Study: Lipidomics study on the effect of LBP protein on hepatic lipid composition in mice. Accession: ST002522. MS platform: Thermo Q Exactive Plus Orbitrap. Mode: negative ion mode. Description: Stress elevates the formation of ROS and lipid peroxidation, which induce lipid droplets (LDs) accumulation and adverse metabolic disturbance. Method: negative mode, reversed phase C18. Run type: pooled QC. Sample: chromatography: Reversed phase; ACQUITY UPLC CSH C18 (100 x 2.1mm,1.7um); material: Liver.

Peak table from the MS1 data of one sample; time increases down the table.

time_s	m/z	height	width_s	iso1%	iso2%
619	800.559	6.8e5	9	47	-
619	1494.090	6.5e5	5	133	-
619	279.233	4.5e5	17	-	-
619	301.217	4.1e5	12	-	-
619	1548.102	3.9e5	5	106	-
619	1508.064	3.6e5	4	-	-
619	1528.128	3.4e5	7	92	-
619	1462.121	3.0e5	5	-	-
619	842.533	2.7e5	9	-	-
619	929.475	2.2e5	5	-	-
619	223.134	1.0e5	27	-	-
621	842.464	1.1e6	9	56	15
621	1566.147	3.1e5	7	86	-
621	818.529	2.2e5	9	-	-
622	841.648	7.3e5	7	42	-
622	882.583	6.6e5	4	-	-
622	201.139	1.0e5	7	-	-
624	724.529	1.3e6	7	46	22
624	660.558	3.8e5	5	-	-
624	509.457	3.0e5	5	-	-
624	679.494	2.1e5	5	-	-
625	705.513	1.1e6	8	44	-
625	728.514	9.6e5	8	-	-
625	675.476	9.5e5	5	47	-
625	685.505	6.8e5	7	-	-
625	739.425	6.6e5	5	48	-
625	535.473	5.0e5	4	-	-
625	618.523	4.3e5	5	-	-
625	704.521	3.4e5	12	-	-
625	715.425	2.3e5	5	-	-
625	789.557	1.9e5	8	-	-
625	747.518	1.8e5	9	-	-
625	601.517	1.8e5	8	-	-
625	1524.103	1.7e5	9	-	-
626	610.542	1.2e6	5	40	-
626	265.148	1.1e6	11	17	-
626	1100.273	9.3e5	5	101	80
626	208.064	8.5e5	9	-	-
626	239.059	4.1e5	4	-	-
626	898.581	3.7e5	15	42	-
